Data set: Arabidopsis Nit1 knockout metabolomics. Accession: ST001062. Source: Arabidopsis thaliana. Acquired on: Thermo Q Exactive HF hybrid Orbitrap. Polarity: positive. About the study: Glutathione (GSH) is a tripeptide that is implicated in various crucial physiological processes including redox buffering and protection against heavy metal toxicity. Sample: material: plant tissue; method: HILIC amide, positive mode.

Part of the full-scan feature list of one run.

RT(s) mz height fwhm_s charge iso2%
76 117.0911 6.2e5 3 - -
76 114.0914 5.9e5 3 - -
76 144.9824 2.4e6 5 - -
76 266.1729 2.4e6 2 - -
76 282.1469 1.5e6 2 - -
76 380.1100 1.3e6 2 1 -
76 512.1554 1.3e6 3 1 -
76 613.4832 1.1e6 2 - -
76 180.1749 8.9e5 2 - -
76 334.1044 8.7e5 4 - -
77 103.0867 1.1e6 1 - -
77 289.2483 1.1e6 2 - -
77 225.1851 7.1e5 2 - -
77 61.0464 6.8e5 2 - -
77 208.1698 6.1e5 2 - -
77 435.1553 5.3e5 4 - -
77 84.9459 9.7e5 2 - -
77 335.2581 9.1e5 2 1 -
77 307.2271 7.8e5 2 - -
77 601.4399 7.0e5 2 2 -
77 138.0551 6.7e5 2 - -
78 117.1023 4.0e6 2 - -
78 785.4604 2.5e6 2 1 20
78 769.4865 2.0e6 2 1 13
78 74.0601 8.1e5 3 - -
78 166.0500 5.5e5 2 - -
78 191.0816 3.5e6 2 1 -
78 172.0969 7.5e5 3 - -
79 542.1661 1.4e6 2 1 -
79 252.1572 1.3e6 1 - -
79 268.1313 8.5e5 2 - -
79 162.0761 5.6e5 2 - -
80 102.1278 3.6e6 3 - -
80 436.1727 1.6e6 2 1 -
80 428.1554 7.4e5 2 - -
80 143.1180 6.1e5 2 - -
80 383.0975 3.3e6 2 1 -
80 405.0793 3.0e6 2 - -
80 100.0289 1.4e6 2 - -
80 174.1490 1.3e6 2 - -
80 209.1174 9.0e5 2 - -
80 100.0310 8.2e5 2 - -
81 378.1299 3.9e6 2 1 -
81 381.1657 2.3e6 2 - -
81 304.0826 9.8e5 3 - -
81 361.1033 8.0e5 3 - -
81 406.1621 2.1e6 2 - -
81 214.0777 6.4e5 8 - -
81 305.0899 6.3e5 2 - -
82 193.1259 3.4e6 2 - -
82 184.1334 2.2e6 2 - -
82 380.1607 2.0e6 3 - -
82 135.0475 1.5e6 2 - -
82 202.1439 1.4e6 2 - -
82 222.0982 7.6e5 3 - -
82 196.0641 7.3e5 5 - -
82 218.1211 6.0e5 2 - -
82 129.1023 5.8e5 2 - -
82 214.0998 5.3e5 3 - -
82 237.0871 3.5e6 2 - -
82 482.1925 3.4e6 2 1 -
82 124.1122 2.2e6 2 - -
82 190.0975 1.8e6 1 - -
82 153.0911 1.6e6 2 - -
82 152.1070 1.5e6 2 - -
82 468.1767 1.4e6 1 1 -
82 125.0962 1.2e6 2 - -
82 210.1101 1.2e6 2 - -
82 219.0765 1.0e6 2 - -
82 107.0856 1.0e6 2 - -
82 334.0922 9.1e5 2 - -
82 96.0444 8.0e5 3 - -
82 303.1232 6.6e5 2 - -
82 289.1336 5.5e5 2 - -
82 226.0841 5.3e5 2 - -
82 351.1547 2.8e6 2 1 -
82 80.7791 2.7e6 1 - -
82 328.0791 2.0e6 1 - -
82 118.0652 2.0e6 6 - -
82 182.0813 1.4e6 2 - -
82 137.0598 1.4e6 2 - -
82 333.1334 8.5e5 2 - -
83 97.0398 3.2e6 2 - -
83 156.1020 3.1e6 2 1 -
83 86.0601 3.0e6 2 - -
83 335.1001 2.6e6 2 - -
83 174.1126 1.6e6 2 - -
83 84.0251 1.5e6 2 - -
83 148.0250 1.4e6 1 - -
83 320.1396 1.2e6 2 - -
83 84.0267 1.0e6 2 - -
83 88.2816 1.0e6 2 - -
83 128.1071 9.3e5 2 - -
83 221.0923 7.5e5 2 - -
83 139.0754 7.4e5 2 - -
83 88.2834 7.0e5 2 - -
83 358.0898 4.1e6 2 1 -
83 381.1658 3.5e6 2 1 -
83 688.2354 2.5e6 1 - -
83 60.0447 1.2e6 2 - -
83 230.1402 6.5e5 7 - -
83 321.1484 6.0e5 2 - -
83 253.0643 5.9e5 2 - -
84 144.9823 3.6e6 14 - -
84 358.2227 1.4e6 2 1 -
84 92.0370 9.1e5 3 - -
84 124.0870 7.9e5 29 - -
84 83.0605 6.4e5 31 - -
84 451.1505 5.6e5 2 - -
84 386.1084 2.6e6 2 - -
84 162.0584 1.3e6 2 - -
84 194.0671 1.1e6 2 - -
84 61.0399 1.1e6 12 - -
84 540.1796 1.0e6 2 - -
84 539.1725 6.3e5 3 - -
85 84.0445 9.1e5 3 - -
85 133.0860 8.3e5 2 - -
85 122.0965 5.8e5 12 - -
85 89.0598 5.7e5 3 - -
85 146.9804 1.5e6 14 - -
85 63.9069 9.2e5 3 - -
85 615.1691 8.2e5 4 1 -
85 223.0538 6.1e5 2 - -
85 326.3784 5.9e5 2 - -
86 377.1571 3.6e6 3 1 -
86 88.0759 3.1e6 4 - -
86 631.1428 2.2e6 3 1 11
86 207.0653 2.2e6 6 1 -
86 374.1448 2.1e6 3 1 -
86 593.1868 1.7e6 3 1 8
86 147.0442 5.7e5 3 - -
86 300.2020 4.3e6 3 1 2
86 283.1753 1.0e6 3 1 -
88 344.2282 4.1e6 3 1 2
88 92.0370 1.4e6 3 1 -
88 72.0445 7.5e5 3 - -
88 189.0525 1.7e6 2 - -
88 133.0860 1.6e6 2 - -
88 173.0785 1.1e6 2 - -
88 279.1375 1.0e6 4 - -
88 149.0744 9.1e5 4 - -
88 196.1550 6.7e5 2 - -
89 266.1501 2.4e6 4 1 -
89 479.1331 2.1e6 4 1 4
89 222.0897 1.3e6 4 - -
89 161.0471 5.4e5 4 - -
89 162.0550 3.1e6 4 1 -
89 388.2544 2.9e6 4 1 -
89 89.0598 2.4e6 3 - -
89 441.1770 2.2e6 3 1 -
89 332.3314 9.5e5 2 - -
90 147.0634 2.3e6 2 - -
90 77.0389 5.4e5 7 - -
91 400.1065 1.9e6 7 1 -
91 433.1485 1.9e6 3 1 -
91 192.0790 1.0e6 3 - -
91 128.0495 9.5e5 4 1 -
91 130.0864 8.4e5 5 - -
91 88.0758 3.5e6 6 - -
91 116.0529 2.2e6 1 - -
91 214.1010 6.8e5 4 - -
91 194.0306 6.6e5 3 - -
92 118.0652 2.0e6 8 - -
92 432.2805 1.4e6 4 1 -
92 403.1380 1.3e6 3 1 -
92 118.0863 1.2e6 2 1 -
92 236.1394 1.0e6 4 1 -
92 304.3002 6.6e5 2 - -
93 118.0652 1.8e6 3 - -
93 163.1329 2.3e6 14 - -
93 214.1014 6.1e5 4 - -
94 571.4724 1.5e6 16 1 -
94 476.3069 9.4e5 4 1 -
94 761.5158 6.6e5 16 - -
94 209.0923 6.0e5 3 1 -
95 206.1025 1.2e6 5 - -
95 227.0318 7.9e5 5 - -
95 88.0758 3.3e6 7 - -
95 258.0928 9.5e5 3 1 9
95 265.1947 9.5e5 3 1 -
95 242.1188 6.6e5 3 1 -
96 74.0965 7.1e5 53 - -
96 61.0399 1.1e6 2 - -
97 195.1229 2.6e6 4 1 -
97 130.0652 7.2e5 4 - -
97 102.0373 6.0e5 2 - -
97 218.1211 7.1e5 4 1 -
98 144.9823 3.5e6 4 - -
99 306.0974 3.5e6 4 1 2
100 219.0588 2.1e6 3 1 6
100 760.5126 1.5e6 16 - -
100 130.0652 1.4e6 3 1 -
100 344.0534 1.4e6 4 1 7
100 419.0676 1.2e6 3 1 10
100 103.9555 1.1e6 1 - -
100 92.0370 1.1e6 6 1 -
100 573.4884 6.7e5 11 - -
100 403.0938 5.7e5 4 1 -
100 538.1647 2.4e6 5 1 -
100 130.1591 1.9e6 10 - -
100 104.0707 1.3e6 3 - -
100 239.1490 7.7e5 4 1 -
100 762.5274 7.7e5 11 1 -
100 256.1756 5.4e5 4 - -
101 88.0758 3.3e6 4 - -
101 121.9662 3.0e6 1 - -
101 105.9538 1.7e6 3 - -
101 123.9645 1.3e6 3 - -
101 187.1443 5.7e5 3 1 -
101 131.9618 5.4e5 2 - -
101 103.9556 3.6e6 2 - -
102 121.9663 2.1e6 2 - -
102 374.0640 1.2e6 4 1 -
102 336.1080 4.4e6 3 1 3
102 353.1346 2.6e6 3 1 -
102 151.0788 7.3e5 2 - -
102 160.0758 7.2e5 4 1 -
102 163.1329 2.1e6 8 - -
102 118.0652 1.9e6 5 - -
103 370.0958 3.7e6 4 1 5
103 61.0399 1.1e6 9 - -
103 232.1197 1.1e6 33 - -
103 399.1512 1.0e6 3 1 -
103 408.0517 9.9e5 4 1 -
103 392.0776 5.4e5 4 - -
104 508.1541 1.2e6 6 - -
105 88.0758 3.3e6 5 - -
105 146.0603 1.6e6 5 1 -
105 213.0638 6.6e5 5 1 -
106 238.0995 3.2e6 3 1 31
106 229.0376 7.5e5 4 1 10
106 259.0482 9.5e5 4 1 8
106 176.0707 8.9e5 4 1 -
106 243.0742 7.2e5 4 - -
107 214.2529 1.7e6 3 1 -
107 360.0483 1.6e6 5 1 6
107 233.2014 9.8e5 3 1 -
107 401.1379 1.3e6 4 1 -
107 230.2481 1.1e6 3 1 -
107 509.1599 6.7e5 7 - -
107 510.1696 6.4e5 16 1 -
107 182.0814 5.7e5 8 1 -
108 335.1604 1.6e6 8 1 -
108 75.0554 6.8e5 3 - -
109 214.0802 6.1e5 12 - -
109 373.1164 6.9e5 6 1 -
109 248.0780 5.4e5 3 - -
110 220.1367 1.4e6 5 1 4
110 575.1764 8.1e5 6 1 8
110 324.0936 5.8e5 6 1 10
111 88.0758 3.5e6 9 - -
111 163.1329 2.2e6 140 - -
111 61.0399 1.0e6 3 - -
111 189.0945 8.9e5 3 1 5
111 364.0862 8.3e5 5 1 -
111 116.0707 3.8e6 3 1 47
111 214.1020 5.9e5 7 - -
113 74.0965 7.0e5 17 - -
114 387.2017 8.0e5 4 1 -
115 131.0526 1.6e6 2 - -
116 137.0632 2.6e6 3 1 5
117 118.0652 1.7e6 2 - -
117 829.2321 6.1e5 9 1 18
117 125.0710 5.9e5 5 - -
117 813.2580 5.4e5 9 1 -
118 253.0643 3.3e6 4 1 5
118 365.0492 2.6e6 4 1 14
118 122.0965 2.1e6 3 1 -
118 349.0753 2.1e6 4 1 9
118 633.2923 5.9e5 8 - -
119 168.0656 3.2e6 17 1 -
119 235.1806 2.9e6 3 1 -
119 116.0707 1.8e6 2 - -
119 103.0577 1.5e6 4 - -
119 303.1341 1.4e6 4 1 -
119 92.0370 1.3e6 5 - -
119 150.0551 8.5e5 18 1 -
119 327.0933 7.4e5 4 - -
119 372.1513 6.9e5 3 - -
119 404.1918 5.3e5 4 1 -
119 384.1325 1.2e6 3 1 -
120 116.0707 1.6e6 3 - -
121 91.0543 7.6e5 1 - -
121 328.0883 6.9e5 4 - -
121 158.1904 5.3e5 3 - -
121 180.1020 3.8e6 2 1 -
121 809.3060 8.3e5 11 1 -
121 120.0809 5.9e5 2 - -
122 144.1748 2.3e6 2 1 -
122 174.1126 5.6e5 8 - -
122 91.0543 1.9e6 2 - -
122 99.0918 8.1e5 3 - -
123 535.1813 2.3e6 10 1 6
123 133.1012 1.4e6 2 - -
123 161.0631 1.2e6 4 1 -
123 179.0739 1.0e6 4 - -
123 370.0956 7.4e5 5 1 -
124 118.0652 4.4e6 4 1 -
124 147.0441 3.1e6 4 1 -
124 91.0543 2.6e6 3 1 -
124 109.0431 2.1e6 5 - -
124 808.3026 1.8e6 11 - -
124 206.1211 6.3e5 4 - -
124 137.0598 1.8e6 8 1 -
124 109.0455 1.3e6 5 - -
124 419.1552 1.0e6 4 1 -
124 179.0702 8.0e5 5 1 -
124 350.2177 7.0e5 6 1 -
124 341.1202 6.6e5 8 - -
124 119.0493 5.3e5 4 - -
125 127.1230 2.2e6 2 1 -
125 200.1468 8.2e5 2 - -
125 124.0870 7.2e5 26 - -
126 316.1392 1.7e6 5 1 -
126 247.1541 7.0e5 5 - -
126 430.3897 6.8e5 3 1 -
127 133.1012 4.4e6 3 1 -
127 137.0962 3.4e6 4 1 -
127 146.0602 2.6e6 3 1 -
127 335.1603 2.6e6 4 1 -
127 207.0766 2.4e6 3 1 15
127 388.2332 2.1e6 4 1 -
127 182.0813 1.2e6 4 1 -
127 409.1627 1.1e6 4 1 -
127 155.0703 1.1e6 6 - -
127 234.1524 1.0e6 2 - -
127 142.1228 8.8e5 31 - -
127 156.1020 8.1e5 50 - -
127 416.2646 8.1e5 4 1 -
127 97.0285 6.9e5 4 - -
127 146.0812 6.7e5 4 - -
127 323.1239 6.6e5 18 - -
127 135.0805 5.4e5 6 - -
128 330.1042 3.6e6 4 1 9
128 188.1283 3.2e6 52 1 -
128 117.0369 3.1e6 3 1 5
128 141.0039 2.9e6 5 - -
128 398.1384 2.4e6 9 1 -
128 183.0654 2.1e6 4 1 -
128 220.0817 1.1e6 3 - -
128 131.0525 8.7e5 3 - -
128 86.0601 7.5e5 3 - -
128 308.1129 7.1e5 4 - -
128 325.1395 6.6e5 4 - -
128 164.0706 5.7e5 5 - -
128 241.1071 5.6e5 3 - -
128 292.1182 6.6e5 4 - -
129 369.1910 3.6e6 5 1 -
129 364.1968 3.4e6 5 1 -
129 402.3582 8.1e5 3 1 -
129 296.1705 6.0e5 4 - -
129 392.0746 5.4e5 4 - -
129 223.1330 5.3e5 5 - -
130 330.1913 1.4e6 7 1 -
130 324.0933 8.9e5 7 1 -
131 285.1334 1.4e6 5 1 -
131 145.0496 1.2e6 7 - -
131 85.0285 8.5e5 7 - -
131 323.0882 8.3e5 4 - -
131 350.1812 7.4e5 6 1 -
131 409.1832 7.4e5 5 1 -
132 155.1543 2.5e6 2 1 -
132 165.1275 4.5e6 5 1 -
132 387.2016 4.3e6 6 1 5
132 223.0538 3.1e6 4 1 -
132 189.1275 3.1e6 5 1 -
132 183.1381 2.4e6 5 - -
132 285.0971 2.4e6 5 1 -
132 399.1515 2.2e6 6 1 -
132 107.0856 2.1e6 6 1 -
132 147.1169 1.9e6 5 1 -
132 180.0867 1.8e6 7 1 -
132 149.0962 1.5e6 5 - -
132 425.1575 1.5e6 5 1 5
132 167.1067 1.3e6 5 1 -
132 123.0805 1.2e6 6 - -
132 432.2595 1.2e6 5 1 -
132 192.1053 1.1e6 3 - -
132 205.0708 7.9e5 4 - -
132 123.0441 7.5e5 5 - -
132 121.1013 7.4e5 7 - -
132 105.0700 6.5e5 6 - -
132 401.1375 6.2e5 4 - -
132 437.1210 6.0e5 4 - -
132 151.0754 5.9e5 5 - -
132 323.0530 5.4e5 5 - -
132 153.0911 5.3e5 18 - -
134 102.0550 2.0e6 1 - -
134 103.9556 1.9e6 4 - -
134 121.9662 1.4e6 4 - -
134 136.0618 1.2e6 6 - -
134 105.9538 8.0e5 4 - -
134 123.9645 6.3e5 3 - -
135 102.0551 3.2e6 3 - -
135 131.0526 2.3e6 2 - -
135 243.0860 7.9e5 4 1 -
135 280.1393 6.7e5 5 - -
135 224.0766 4.4e6 27 - -
135 561.1607 3.2e6 8 1 6
135 133.1012 2.8e6 6 1 -
